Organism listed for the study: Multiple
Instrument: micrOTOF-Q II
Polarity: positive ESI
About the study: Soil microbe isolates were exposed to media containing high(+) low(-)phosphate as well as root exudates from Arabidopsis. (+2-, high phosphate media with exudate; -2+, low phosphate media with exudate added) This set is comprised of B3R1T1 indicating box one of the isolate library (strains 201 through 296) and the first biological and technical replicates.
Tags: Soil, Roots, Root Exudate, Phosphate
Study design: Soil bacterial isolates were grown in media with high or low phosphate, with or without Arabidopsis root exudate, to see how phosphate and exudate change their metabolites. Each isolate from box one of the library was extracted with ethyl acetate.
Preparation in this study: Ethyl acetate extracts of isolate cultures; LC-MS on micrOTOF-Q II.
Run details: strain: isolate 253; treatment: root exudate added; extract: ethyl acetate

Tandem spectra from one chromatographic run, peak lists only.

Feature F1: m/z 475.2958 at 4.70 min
Product m/z & int \\
172.112 & 61 \\
363.183 & 39 \\
364.174 & 67 \\
433.253 & 40 \\
435.273 & 69 \\
437.289 & 64 \\
453.295 & 67 \\
472.255 & 100 \\

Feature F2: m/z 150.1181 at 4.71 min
Product m/z & int \\
120.075 & 4 \\
134.092 & 11 \\
135.099 & 100 \\
136.103 & 11 \\

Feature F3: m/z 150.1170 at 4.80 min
Product m/z & int \\
134.092 & 23 \\
135.100 & 100 \\
136.104 & 8 \\

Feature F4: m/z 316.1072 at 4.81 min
Product m/z & int \\
135.097 & 7 \\
154.012 & 16 \\
163.102 & 7 \\
197.088 & 13 \\
260.055 & 100 \\
261.059 & 37 \\
262.052 & 33 \\
263.058 & 14 \\
273.093 & 6 \\
300.090 & 17 \\
300.226 & 10 \\

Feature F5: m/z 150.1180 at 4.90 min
Product m/z & int \\
134.092 & 18 \\
135.098 & 100 \\
136.100 & 9 \\

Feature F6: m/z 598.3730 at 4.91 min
Product m/z & int \\
312.325 & 28 \\
329.257 & 19 \\
341.360 & 22 \\
353.090 & 30 \\
400.849 & 24 \\
543.278 & 18 \\
553.328 & 20 \\
554.332 & 20 \\
555.451 & 20 \\
558.257 & 22 \\
559.390 & 26 \\
595.443 & 29 \\
596.594 & 100 \\

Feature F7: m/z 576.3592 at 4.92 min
Product m/z & int \\
150.121 & 47 \\
450.827 & 100 \\
536.318 & 83 \\
537.312 & 81 \\
573.495 & 68 \\
574.532 & 53 \\

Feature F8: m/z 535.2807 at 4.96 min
Product m/z & int \\
495.298 & 100 \\
496.301 & 33 \\
497.310 & 4 \\
513.312 & 3 \\
532.358 & 19 \\
532.856 & 19 \\
533.358 & 6 \\

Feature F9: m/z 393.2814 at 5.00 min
Product m/z & int \\
149.017 & 100 \\
281.173 & 39 \\

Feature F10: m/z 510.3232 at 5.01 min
Product m/z & int \\
465.344 & 85 \\
469.359 & 88 \\
470.316 & 100 \\
484.331 & 76 \\
507.345 & 94 \\

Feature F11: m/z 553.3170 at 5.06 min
Product m/z & int \\
150.124 & 6 \\
270.275 & 5 \\
311.297 & 7 \\
481.284 & 18 \\
482.284 & 35 \\
483.292 & 8 \\
511.295 & 100 \\
512.299 & 40 \\
513.312 & 5 \\
550.524 & 8 \\
550.632 & 10 \\
551.349 & 7 \\
551.455 & 8 \\
551.628 & 10 \\

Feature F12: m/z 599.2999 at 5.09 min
Product m/z & int \\
283.255 & 100 \\
340.358 & 35 \\
560.377 & 36 \\
596.456 & 49 \\
596.576 & 95 \\
597.588 & 51 \\

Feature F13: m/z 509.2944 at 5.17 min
Product m/z & int \\
322.863 & 29 \\
338.108 & 17 \\
400.848 & 30 \\
442.331 & 33 \\
465.309 & 79 \\
466.322 & 71 \\
467.351 & 29 \\
469.362 & 32 \\
484.350 & 18 \\
493.349 & 28 \\
507.323 & 100 \\

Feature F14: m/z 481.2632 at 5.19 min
Product m/z & int \\
362.861 & 29 \\
381.314 & 18 \\
437.299 & 33 \\
439.310 & 74 \\
440.297 & 23 \\
441.311 & 100 \\
442.319 & 50 \\
461.301 & 18 \\
477.340 & 34 \\
479.314 & 54 \\

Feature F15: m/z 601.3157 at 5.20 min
Product m/z & int \\
269.143 & 21 \\
328.163 & 100 \\
329.172 & 37 \\
341.360 & 16 \\
482.115 & 18 \\
505.282 & 48 \\
561.435 & 12 \\
597.515 & 12 \\
598.573 & 21 \\
598.888 & 18 \\
599.334 & 97 \\

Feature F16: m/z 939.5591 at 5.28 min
Product m/z & int \\
259.188 & 26 \\
580.773 & 12 \\
637.407 & 12 \\
638.426 & 12 \\
639.414 & 28 \\
642.682 & 18 \\
661.413 & 43 \\
662.405 & 13 \\
935.552 & 14 \\
936.562 & 16 \\
937.581 & 100 \\

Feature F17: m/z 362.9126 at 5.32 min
Product m/z & int \\
158.960 & 45 \\
232.060 & 41 \\
282.878 & 41 \\
300.890 & 100 \\

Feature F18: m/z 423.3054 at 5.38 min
Product m/z & int \\
222.925 & 39 \\
240.916 & 73 \\
291.890 & 46 \\
342.837 & 43 \\
357.268 & 100 \\
407.290 & 67 \\
421.330 & 32 \\

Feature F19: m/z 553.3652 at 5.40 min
Product m/z & int \\
216.915 & 50 \\
537.499 & 44 \\
550.485 & 56 \\
550.625 & 63 \\
551.351 & 100 \\
551.624 & 92 \\

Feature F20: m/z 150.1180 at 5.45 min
Product m/z & int \\
120.075 & 4 \\
134.092 & 15 \\
135.099 & 100 \\
136.101 & 9 \\

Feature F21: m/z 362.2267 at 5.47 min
Product m/z & int \\
358.306 & 36 \\
359.311 & 100 \\

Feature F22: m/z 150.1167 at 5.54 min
Product m/z & int \\
134.090 & 12 \\
135.098 & 100 \\
136.101 & 11 \\

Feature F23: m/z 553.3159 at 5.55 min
Product m/z & int \\
441.215 & 18 \\
442.220 & 5 \\
497.277 & 100 \\
498.281 & 32 \\
499.282 & 6 \\
550.625 & 10 \\
551.629 & 7 \\

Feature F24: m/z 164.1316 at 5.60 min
Product m/z & int \\
134.092 & 48 \\
135.101 & 100 \\
136.101 & 13 \\
148.110 & 26 \\
149.118 & 61 \\
150.121 & 21 \\
162.130 & 14 \\

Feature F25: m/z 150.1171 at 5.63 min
Product m/z & int \\
120.073 & 5 \\
134.092 & 15 \\
135.099 & 100 \\
136.102 & 14 \\

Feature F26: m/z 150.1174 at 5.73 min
Product m/z & int \\
120.073 & 5 \\
134.090 & 16 \\
135.099 & 100 \\
136.101 & 10 \\

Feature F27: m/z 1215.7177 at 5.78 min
Product m/z & int \\
263.205 & 7 \\
313.184 & 52 \\
553.392 & 100 \\
554.394 & 20 \\
555.391 & 11 \\
677.595 & 6 \\
683.415 & 4 \\
1211.759 & 4 \\
1212.763 & 4 \\
1213.754 & 15 \\

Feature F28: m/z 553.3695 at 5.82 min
Product m/z & int \\
263.199 & 5 \\
313.184 & 100 \\
314.185 & 19 \\
315.181 & 5 \\
550.629 & 4 \\

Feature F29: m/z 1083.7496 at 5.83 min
Product m/z & int \\
263.200 & 3 \\
313.185 & 70 \\
314.187 & 12 \\
315.182 & 3 \\
553.397 & 100 \\
554.398 & 25 \\
555.395 & 7 \\

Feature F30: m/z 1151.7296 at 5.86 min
Product m/z & int \\
150.125 & 10 \\
226.949 & 4 \\
263.199 & 7 \\
313.182 & 52 \\
314.185 & 13 \\
314.986 & 4 \\
551.588 & 4 \\
553.389 & 100 \\
554.392 & 28 \\
555.397 & 10 \\
556.393 & 4 \\
557.392 & 6 \\
569.383 & 6 \\

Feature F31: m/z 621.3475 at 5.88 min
Product m/z & int \\
150.123 & 4 \\
263.200 & 3 \\
264.206 & 3 \\
313.181 & 100 \\
314.185 & 11 \\
315.173 & 7 \\
340.354 & 6 \\
553.393 & 39 \\
554.395 & 19 \\
555.390 & 5 \\
556.386 & 4 \\
577.439 & 5 \\

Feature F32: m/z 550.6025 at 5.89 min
Product m/z & int \\
263.200 & 4 \\
313.184 & 100 \\
314.188 & 7 \\

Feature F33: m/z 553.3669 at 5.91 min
Product m/z & int \\
263.197 & 5 \\
313.181 & 100 \\
314.185 & 17 \\
315.181 & 6 \\
550.629 & 42 \\
551.631 & 19 \\

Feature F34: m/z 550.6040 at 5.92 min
Product m/z & int \\
263.196 & 3 \\
298.344 & 5 \\
312.174 & 3 \\
313.179 & 100 \\
314.182 & 6 \\

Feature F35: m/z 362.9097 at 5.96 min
Product m/z & int \\
158.961 & 100 \\
226.955 & 39 \\

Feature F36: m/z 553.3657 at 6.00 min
Product m/z & int \\
298.347 & 7 \\
299.340 & 5 \\
312.169 & 20 \\
313.176 & 51 \\
314.176 & 4 \\
315.180 & 4 \\
550.620 & 100 \\
551.626 & 54 \\

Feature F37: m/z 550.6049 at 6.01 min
Product m/z & int \\
263.195 & 6 \\
298.340 & 15 \\
299.351 & 7 \\
312.167 & 42 \\
313.178 & 100 \\
314.182 & 8 \\
507.342 & 5 \\

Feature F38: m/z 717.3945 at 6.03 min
Product m/z & int \\
226.945 & 6 \\
244.901 & 5 \\
312.891 & 7 \\
330.882 & 6 \\
380.868 & 4 \\
404.808 & 9 \\
420.839 & 4 \\
441.209 & 16 \\
497.273 & 100 \\
498.274 & 20 \\
499.278 & 7 \\
673.433 & 4 \\

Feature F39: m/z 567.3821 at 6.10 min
Product m/z & int \\
158.960 & 39 \\
202.122 & 6 \\
226.946 & 41 \\
264.202 & 5 \\
313.180 & 100 \\
314.177 & 20 \\
327.196 & 64 \\
328.194 & 12 \\
390.854 & 5 \\

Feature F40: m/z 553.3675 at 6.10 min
Product m/z & int \\
298.339 & 6 \\
312.171 & 9 \\
313.178 & 11 \\
314.189 & 3 \\
550.623 & 100 \\
551.443 & 4 \\
551.625 & 48 \\

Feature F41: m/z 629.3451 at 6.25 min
Product m/z & int \\
150.125 & 100 \\
226.952 & 62 \\
587.460 & 44 \\
589.450 & 44 \\

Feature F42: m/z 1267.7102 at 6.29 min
Product m/z & int \\
898.596 & 3 \\
921.590 & 5 \\
1197.761 & 44 \\
1198.760 & 26 \\
1199.776 & 100 \\
1200.779 & 67 \\
1201.783 & 35 \\
1202.780 & 10 \\

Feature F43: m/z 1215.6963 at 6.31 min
Product m/z & int \\
613.578 & 12 \\
1024.635 & 18 \\
1199.775 & 12 \\
1211.727 & 23 \\
1212.746 & 15 \\
1213.744 & 100 \\

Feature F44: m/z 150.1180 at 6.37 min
Product m/z & int \\
134.138 & 13 \\
135.146 & 100 \\
136.148 & 14 \\

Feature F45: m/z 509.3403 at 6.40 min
Product m/z & int \\
287.278 & 58 \\
440.266 & 24 \\
467.550 & 21 \\
469.532 & 100 \\
507.525 & 43 \\

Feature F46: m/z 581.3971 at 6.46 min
Product m/z & int \\
263.292 & 5 \\
291.325 & 4 \\
313.291 & 80 \\
314.295 & 16 \\
315.289 & 7 \\
341.333 & 100 \\
342.337 & 13 \\
343.330 & 8 \\

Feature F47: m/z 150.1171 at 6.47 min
Product m/z & int \\
120.117 & 4 \\
134.138 & 16 \\
135.146 & 100 \\
136.149 & 8 \\

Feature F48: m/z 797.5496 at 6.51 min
Product m/z & int \\
396.719 & 100 \\
692.689 & 70 \\
795.830 & 73 \\

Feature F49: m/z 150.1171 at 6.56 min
Product m/z & int \\
120.070 & 3 \\
134.091 & 13 \\
135.098 & 100 \\
136.102 & 11 \\

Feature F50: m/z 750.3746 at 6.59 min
Product m/z & int \\
158.964 & 5 \\
431.104 & 5 \\
487.163 & 5 \\
631.434 & 7 \\
653.319 & 10 \\
654.315 & 6 \\
683.408 & 5 \\
693.344 & 20 \\
694.349 & 11 \\
695.351 & 19 \\
709.376 & 100 \\
710.375 & 48 \\
711.377 & 60 \\
712.370 & 34 \\

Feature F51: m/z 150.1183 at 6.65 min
Product m/z & int \\
134.036 & 10 \\
135.043 & 100 \\
136.047 & 7 \\

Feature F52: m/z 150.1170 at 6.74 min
Product m/z & int \\
134.037 & 12 \\
135.043 & 100 \\
136.044 & 9 \\

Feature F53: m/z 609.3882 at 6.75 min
Product m/z & int \\
369.054 & 48 \\
441.042 & 100 \\
567.210 & 58 \\

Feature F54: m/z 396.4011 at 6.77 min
Product m/z & int \\
284.172 & 40 \\
340.214 & 85 \\
341.215 & 77 \\
393.043 & 100 \\
394.177 & 36 \\

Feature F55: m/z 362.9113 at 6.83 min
Product m/z & int \\
158.960 & 100 \\

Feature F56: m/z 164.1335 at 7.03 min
Product m/z & int \\
134.087 & 86 \\
135.101 & 100 \\
149.114 & 43 \\
150.121 & 25 \\

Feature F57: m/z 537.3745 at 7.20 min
Product m/z & int \\
369.202 & 100 \\

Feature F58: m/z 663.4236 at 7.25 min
Product m/z & int \\
307.107 & 4 \\
327.074 & 11 \\
383.135 & 29 \\
384.142 & 11 \\
439.198 & 66 \\
440.201 & 23 \\
495.259 & 100 \\
496.261 & 35 \\
497.264 & 7 \\
551.320 & 41 \\
552.321 & 19 \\
553.322 & 3 \\
607.382 & 14 \\
608.388 & 8 \\

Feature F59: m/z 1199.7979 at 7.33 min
Product m/z & int \\
537.387 & 100 \\
538.391 & 29 \\
539.389 & 7 \\
685.425 & 40 \\
686.430 & 16 \\
687.433 & 5 \\

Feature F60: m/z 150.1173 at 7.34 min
Product m/z & int \\
134.090 & 21 \\
135.098 & 100 \\
136.099 & 12 \\

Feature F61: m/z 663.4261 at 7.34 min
Product m/z & int \\
150.122 & 10 \\
326.856 & 9 \\
383.134 & 50 \\
384.137 & 9 \\
439.198 & 53 \\
440.202 & 26 \\
495.260 & 100 \\
496.260 & 48 \\
551.316 & 44 \\
552.320 & 16 \\
607.374 & 11 \\
608.382 & 9 \\
621.432 & 7 \\
663.436 & 6 \\

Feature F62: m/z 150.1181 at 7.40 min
Product m/z & int \\
134.090 & 19 \\
135.098 & 100 \\
136.101 & 8 \\

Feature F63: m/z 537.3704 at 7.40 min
Product m/z & int \\
369.195 & 100 \\

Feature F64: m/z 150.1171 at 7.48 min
Product m/z & int \\
134.091 & 16 \\
135.099 & 100 \\
136.101 & 12 \\

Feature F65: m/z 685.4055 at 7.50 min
Product m/z & int \\
158.973 & 73 \\
226.951 & 100 \\

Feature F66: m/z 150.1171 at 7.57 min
Product m/z & int \\
134.091 & 19 \\
135.098 & 100 \\
136.101 & 14 \\

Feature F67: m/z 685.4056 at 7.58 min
Product m/z & int \\
216.919 & 67 \\
226.952 & 87 \\
630.675 & 100 \\

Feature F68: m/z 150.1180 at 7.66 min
Product m/z & int \\
120.077 & 6 \\
134.091 & 11 \\
135.099 & 100 \\
136.101 & 13 \\

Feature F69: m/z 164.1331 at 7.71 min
Product m/z & int \\
134.090 & 98 \\
135.100 & 100 \\
136.099 & 28 \\
148.112 & 23 \\
149.117 & 99 \\

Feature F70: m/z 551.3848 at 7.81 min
Product m/z & int \\
162.936 & 100 \\
511.440 & 64 \\

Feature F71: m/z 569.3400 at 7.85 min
Product m/z & int \\
158.962 & 78 \\
226.950 & 100 \\
322.863 & 28 \\
527.439 & 17 \\
566.514 & 14 \\
567.482 & 16 \\

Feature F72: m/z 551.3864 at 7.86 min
Product m/z & int \\
158.964 & 71 \\
240.919 & 100 \\

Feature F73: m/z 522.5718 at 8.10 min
Product m/z & int \\
522.598 & 100 \\

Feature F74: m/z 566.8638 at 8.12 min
Product m/z & int \\
158.957 & 50 \\
226.950 & 100 \\
392.818 & 11 \\
564.590 & 5 \\

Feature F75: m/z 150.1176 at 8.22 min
Product m/z & int \\
120.072 & 5 \\
134.091 & 13 \\
135.099 & 100 \\
136.100 & 8 \\

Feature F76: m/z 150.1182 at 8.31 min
Product m/z & int \\
121.078 & 2 \\
134.090 & 7 \\
135.097 & 54 \\
136.101 & 7 \\
150.122 & 100 \\

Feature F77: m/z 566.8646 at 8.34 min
Product m/z & int \\
158.958 & 44 \\
226.950 & 100 \\
434.905 & 5 \\
470.799 & 9 \\
523.431 & 6 \\
525.398 & 7 \\

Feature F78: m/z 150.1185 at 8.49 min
Product m/z & int \\
120.122 & 4 \\
134.147 & 17 \\
135.155 & 100 \\
136.158 & 10 \\

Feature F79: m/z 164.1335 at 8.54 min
Product m/z & int \\
134.144 & 13 \\
135.155 & 100 \\
149.178 & 52 \\

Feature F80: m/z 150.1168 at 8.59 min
Product m/z & int \\
134.147 & 16 \\
135.155 & 100 \\
136.158 & 15 \\

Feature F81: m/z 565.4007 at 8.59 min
Product m/z & int \\
159.024 & 60 \\
160.033 & 6 \\
177.039 & 4 \\
227.044 & 100 \\
299.041 & 4 \\
342.983 & 4 \\
363.077 & 9 \\
369.354 & 13 \\
397.414 & 5 \\
398.414 & 6 \\
432.995 & 6 \\
435.068 & 5 \\
525.626 & 5 \\
542.504 & 4 \\

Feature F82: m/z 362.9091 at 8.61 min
Product m/z & int \\
159.025 & 100 \\
227.048 & 32 \\
230.157 & 26 \\
361.320 & 11 \\

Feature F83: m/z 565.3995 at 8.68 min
Product m/z & int \\
368.352 & 74 \\
386.798 & 97 \\
401.431 & 100 \\
525.407 & 74 \\

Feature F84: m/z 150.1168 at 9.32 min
Product m/z & int \\
134.098 & 15 \\
135.100 & 100 \\
136.103 & 16 \\

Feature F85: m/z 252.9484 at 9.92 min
Product m/z & int \\
176.897 & 9 \\
178.912 & 9 \\
198.928 & 29 \\
203.903 & 8 \\
213.947 & 6 \\
216.937 & 34 \\
221.918 & 8 \\
230.930 & 7 \\
234.952 & 100 \\
236.946 & 15 \\
238.917 & 8 \\
240.941 & 8 \\
248.943 & 12 \\
